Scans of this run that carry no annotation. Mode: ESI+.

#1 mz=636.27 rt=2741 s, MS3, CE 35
strong (>30%): 452.5255 453.3898 618.1511
medium (5-30%): 312.1924 338.1963 401.1893 402.2612 477.2697 478.2169 479.2006 495.3120 496.9994 576.3795 592.3801 600.3206
weak (<5%): 339.2979 459.2623 494.2297

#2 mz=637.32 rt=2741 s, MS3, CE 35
strong (>30%): 453.2281 454.2484 619.2005
medium (5-30%): 401.1712 402.2584 403.2531 452.3356 478.2369 479.4073 480.3541 496.1687 498.1875 593.3925 601.3287
weak (<5%): 313.1680 339.3666 436.1450 577.2921

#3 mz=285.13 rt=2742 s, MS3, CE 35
strong (>30%): 270.0856
medium (5-30%): 145.0228 167.0909 225.0498 229.1143 257.1265 271.1732
weak (<5%): 197.0627 226.0174 230.1065 253.1432 254.1168 258.1512 267.1899

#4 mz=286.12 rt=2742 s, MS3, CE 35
strong (>30%): 271.1461
medium (5-30%): 145.0783 167.1046 230.0089 258.2311
weak (<5%): 146.0998 168.2235 188.1216 226.1327 257.0643 270.0629

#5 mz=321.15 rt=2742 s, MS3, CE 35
strong (>30%): 304.1384
medium (5-30%): 144.0803 286.0923 303.1978
weak (<5%): 175.9968

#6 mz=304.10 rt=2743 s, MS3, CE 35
strong (>30%): 125.9520 143.9731 176.0070 286.1719
medium (5-30%): 194.0722
weak (<5%): 142.9393 157.8902

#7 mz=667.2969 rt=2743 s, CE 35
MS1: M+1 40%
strong (>30%): 510.2601 635.3412 636.3264
medium (5-30%): 452.3140 478.1328 496.1321 511.1928 617.2809 631.2774 649.2728
weak (<5%): 453.3232 479.2756 575.2971 591.2323 599.3098 607.2842 618.3964 632.3300

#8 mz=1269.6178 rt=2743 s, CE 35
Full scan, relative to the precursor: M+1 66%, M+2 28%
strong (>30%): 1093.4924 1125.3369 1187.6796 1206.8722 1210.8887 1225.2863 1243.0006 1245.1741
medium (5-30%): 730.7573 802.3745 902.6051 1028.9413 1103.2500 1110.1147 1122.3169 1140.3955 1206.0553 1238.2080

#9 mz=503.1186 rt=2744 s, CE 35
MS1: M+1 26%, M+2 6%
strong (>30%): 255.0712

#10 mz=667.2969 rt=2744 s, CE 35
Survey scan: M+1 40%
strong (>30%): 511.2718 512.2249 636.5291 637.4034
medium (5-30%): 453.3311 454.3698 479.1871 480.2397 510.2017 619.3663 633.3238 635.6722
weak (<5%): 497.1525 498.0439 593.2943 601.3739 609.3773 651.3486

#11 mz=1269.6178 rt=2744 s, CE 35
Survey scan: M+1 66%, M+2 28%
strong (>30%): 424.2310 657.4045 670.3959 766.4186 945.1777 949.9771 1106.4536 1186.9116 1195.3885
medium (5-30%): 579.6350 739.5043 774.4814

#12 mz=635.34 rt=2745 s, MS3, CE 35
strong (>30%): 452.2856 478.1998 617.2607
medium (5-30%): 337.1657 401.2649 476.2099 494.2844 495.5608 496.2383 575.4016 591.1077 599.2471
weak (<5%): 287.2672 312.3642 383.1323 453.2672 573.5182 618.1821

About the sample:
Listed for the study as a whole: food metagenome, blank sample
Acquired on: LTQ-FT (Thermo Fisher Scientific)
This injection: organism: food metagenome; food: Tofu
Study: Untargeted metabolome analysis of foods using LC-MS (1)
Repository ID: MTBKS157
